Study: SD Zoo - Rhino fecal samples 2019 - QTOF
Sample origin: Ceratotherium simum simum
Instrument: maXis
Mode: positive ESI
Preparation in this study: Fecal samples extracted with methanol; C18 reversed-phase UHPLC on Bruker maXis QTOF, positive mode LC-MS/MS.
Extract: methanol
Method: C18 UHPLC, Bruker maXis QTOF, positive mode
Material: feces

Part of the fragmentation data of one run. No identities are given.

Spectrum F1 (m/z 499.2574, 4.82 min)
499.256 (12), 497.269 (6), 404.279 (10), 386.273 (19), 368.263 (6), 323.138 (6), 306.133 (21), 305.127 (100), 288.121 (9), 287.116 (60), 283.113 (4), 271.114 (4), 270.112 (8), 269.105 (49), 267.120 (7), 251.093 (8), 237.109 (4), 123.043 (4)

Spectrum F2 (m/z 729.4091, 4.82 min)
727.420 (5), 615.804 (5), 501.266 (7), 500.260 (21), 499.258 (100), 497.222 (7), 385.194 (6), 367.248 (5), 353.127 (6), 351.178 (6), 311.142 (5), 307.129 (6), 306.127 (7), 305.127 (66), 288.122 (6), 287.123 (22), 269.108 (7), 209.079 (5)

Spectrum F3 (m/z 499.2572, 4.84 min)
497.269 (20), 404.278 (35), 386.274 (42), 383.210 (23), 323.184 (15), 306.127 (22), 305.129 (89), 295.155 (21), 287.117 (100), 283.113 (21), 269.106 (57), 193.082 (17), 177.091 (17), 133.103 (20)

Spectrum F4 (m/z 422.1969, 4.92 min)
419.291 (5), 404.193 (5), 283.122 (6), 256.187 (10), 250.142 (5), 219.106 (6), 212.165 (9), 205.038 (6), 195.096 (6), 193.085 (6), 186.054 (12), 157.099 (7), 146.060 (100), 137.097 (8), 133.104 (6), 95.085 (5), 93.071 (6)

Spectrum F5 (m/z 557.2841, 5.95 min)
557.276 (100), 555.263 (8), 540.260 (12), 539.264 (7), 530.288 (7), 529.281 (18), 435.220 (7), 314.157 (9), 313.155 (42), 299.262 (10), 295.148 (8), 289.154 (6), 269.128 (22), 243.112 (6), 242.141 (9), 241.135 (37), 229.129 (6), 197.077 (7)

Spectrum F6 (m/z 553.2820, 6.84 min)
553.279 (100), 551.657 (3), 551.264 (31), 525.282 (9), 524.273 (4), 523.273 (16), 522.263 (3), 521.248 (6), 507.303 (3), 507.235 (3), 494.231 (2), 480.252 (4), 465.226 (2), 451.250 (2), 421.236 (2), 313.167 (3), 237.110 (2), 181.080 (3)

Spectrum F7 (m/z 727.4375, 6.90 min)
727.435 (100), 683.905 (6), 683.414 (8), 441.253 (3), 247.207 (4), 209.079 (4), 188.104 (3), 177.108 (7), 133.085 (10), 123.080 (3), 89.063 (3)

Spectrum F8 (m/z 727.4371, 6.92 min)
727.435 (100), 724.513 (2), 683.913 (2), 683.414 (3), 351.139 (2), 291.225 (2), 247.204 (3), 237.105 (3), 223.094 (2), 193.081 (2), 177.113 (3), 166.088 (2), 163.113 (2), 159.106 (2), 133.085 (4), 123.043 (3), 121.061 (2), 89.061 (2)

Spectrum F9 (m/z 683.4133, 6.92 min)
683.407 (100), 681.435 (2), 681.352 (4), 680.399 (2), 311.201 (2), 295.119 (2), 292.232 (2), 291.234 (2), 247.185 (2), 209.076 (2), 168.107 (2), 163.111 (2), 147.078 (2), 122.067 (2), 121.064 (3), 89.061 (2)

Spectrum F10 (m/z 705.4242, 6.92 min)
705.419 (100), 661.397 (4), 291.225 (2), 237.108 (2), 177.115 (5), 166.090 (2), 147.081 (3), 146.095 (3), 133.087 (10), 124.080 (2), 123.040 (4)

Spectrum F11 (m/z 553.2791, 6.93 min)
553.282 (100), 551.648 (12), 551.328 (29), 551.267 (20), 537.284 (6), 535.277 (11), 524.280 (5), 523.270 (27), 522.253 (6), 507.810 (6), 495.278 (6), 281.131 (5), 237.111 (9), 235.095 (5), 177.092 (6), 133.085 (6), 123.040 (11), 121.064 (6)

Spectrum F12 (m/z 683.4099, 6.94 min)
683.408 (100), 681.473 (3), 681.392 (7), 681.325 (3), 640.855 (3), 640.365 (3), 439.197 (2), 325.160 (3), 293.139 (2), 247.208 (6), 177.112 (4), 155.070 (3), 133.087 (7), 89.060 (7)

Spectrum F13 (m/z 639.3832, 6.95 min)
639.381 (100), 637.398 (2), 323.143 (3), 283.116 (3), 247.208 (4), 109.101 (4)

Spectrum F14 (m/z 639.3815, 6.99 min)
639.382 (100), 637.468 (4), 637.312 (5), 367.214 (7), 351.173 (5), 311.205 (4), 295.149 (10), 293.134 (5), 221.156 (5), 209.078 (7), 157.103 (4), 137.096 (10), 133.087 (5), 123.083 (4), 123.039 (4)

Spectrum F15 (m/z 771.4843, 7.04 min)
771.486 (100), 425.208 (5), 309.173 (4), 123.040 (6)

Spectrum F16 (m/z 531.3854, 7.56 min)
531.389 (100), 339.187 (6), 261.115 (6), 251.125 (5), 221.118 (5), 211.094 (5), 209.078 (5), 181.081 (5), 179.067 (6), 165.090 (6), 123.081 (5), 123.043 (18), 121.099 (8)

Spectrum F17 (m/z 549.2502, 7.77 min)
549.250 (100), 533.257 (7), 524.267 (8), 523.274 (40), 522.256 (16), 521.253 (22), 495.267 (7), 494.271 (7), 478.229 (8), 435.215 (7), 431.226 (6), 376.181 (8), 375.174 (9), 319.108 (11), 213.113 (6), 135.079 (7)

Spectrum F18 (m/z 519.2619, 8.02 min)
519.263 (100), 517.380 (5), 363.171 (11), 353.140 (3), 307.114 (11), 251.125 (3), 251.039 (6), 209.077 (3), 195.105 (3), 181.088 (3), 179.068 (3), 137.056 (3), 123.039 (4)

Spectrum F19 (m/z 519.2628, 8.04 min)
519.261 (100), 517.380 (8), 493.258 (4), 462.243 (4), 363.169 (11), 349.163 (3), 307.106 (7), 137.059 (3), 123.042 (6)

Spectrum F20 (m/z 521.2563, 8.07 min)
521.255 (100), 519.369 (5), 519.262 (68), 493.256 (6), 462.239 (6), 461.324 (4), 323.142 (4), 275.126 (4), 267.118 (4), 237.107 (6), 223.089 (5), 211.095 (5)

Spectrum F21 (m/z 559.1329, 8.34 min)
559.131 (100), 557.393 (6), 353.196 (4), 351.210 (5), 311.145 (7), 309.168 (5), 295.156 (7), 283.115 (5), 269.138 (6), 253.135 (6), 237.111 (8), 235.130 (8), 223.063 (6), 197.073 (5), 195.101 (5), 193.082 (4), 137.056 (6), 123.042 (9)

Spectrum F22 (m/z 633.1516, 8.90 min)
633.150 (100), 357.068 (7), 355.071 (4), 343.169 (2), 329.248 (3), 329.156 (3), 325.157 (3), 311.145 (2), 307.151 (2), 301.061 (2), 295.150 (2), 285.005 (2), 237.107 (2), 223.062 (4), 209.079 (2), 195.098 (5), 137.058 (4), 123.043 (3)

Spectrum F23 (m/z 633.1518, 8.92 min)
633.150 (100), 358.073 (3), 357.067 (8), 356.068 (4), 355.067 (4), 329.158 (4), 323.148 (3), 295.148 (3), 283.115 (3), 224.062 (3), 223.065 (3), 197.077 (7), 195.100 (7), 193.086 (3), 179.069 (5), 153.057 (4), 137.059 (4), 123.042 (6)

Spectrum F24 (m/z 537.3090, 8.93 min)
537.310 (100), 535.270 (8), 395.222 (3), 349.163 (3), 311.146 (3), 309.140 (3), 295.163 (6), 293.135 (4), 282.283 (4), 267.126 (4), 237.107 (4), 235.128 (4), 221.110 (3), 209.078 (4), 197.079 (4), 195.102 (6), 184.888 (3), 181.086 (4)

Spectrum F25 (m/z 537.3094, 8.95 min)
537.309 (100), 535.272 (14), 479.259 (8), 405.203 (5), 325.170 (5), 295.153 (19), 282.282 (11), 277.148 (7), 251.121 (6), 237.108 (9), 209.078 (7), 207.101 (6), 195.104 (6), 191.029 (7), 184.885 (7), 181.087 (6), 179.106 (5), 123.043 (18)

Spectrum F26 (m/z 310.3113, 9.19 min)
310.314 (55), 293.282 (39), 253.137 (31), 251.125 (100), 237.112 (52), 184.892 (27), 179.072 (40), 137.055 (36), 123.042 (44), 121.102 (33), 102.090 (42), 97.105 (28), 88.078 (40)

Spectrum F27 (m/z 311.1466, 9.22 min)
311.144 (51), 309.167 (44), 263.130 (31), 253.135 (73), 251.126 (100), 251.092 (35), 237.109 (97), 193.079 (35), 184.893 (39), 181.086 (43), 179.066 (89), 149.133 (40), 142.125 (34), 137.057 (41), 125.021 (46), 123.116 (32), 123.042 (35), 107.086 (49)

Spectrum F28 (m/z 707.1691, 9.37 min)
707.169 (100), 705.416 (4), 705.357 (3), 409.223 (4), 365.167 (3), 357.067 (6), 355.072 (3), 353.188 (3), 299.064 (3), 237.110 (3), 226.952 (3), 209.076 (5), 197.079 (3), 195.099 (3), 193.084 (3), 181.082 (8), 123.082 (3), 123.043 (5)

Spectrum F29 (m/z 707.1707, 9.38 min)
707.170 (100), 705.370 (2), 447.111 (2), 431.092 (2), 357.064 (3), 356.068 (3), 355.073 (3), 349.202 (2), 329.159 (2), 311.146 (3), 295.152 (3), 237.110 (2), 223.067 (2), 197.078 (5), 195.099 (3), 181.084 (3), 137.055 (2), 123.042 (4)

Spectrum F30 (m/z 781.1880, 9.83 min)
781.187 (100), 385.182 (2), 373.106 (2), 361.031 (2), 357.074 (3), 356.068 (2), 355.071 (4), 299.063 (2), 293.133 (2), 253.103 (2), 237.106 (3), 224.069 (2), 223.096 (2), 223.064 (2), 209.076 (2), 193.082 (3), 137.059 (3), 123.042 (3)
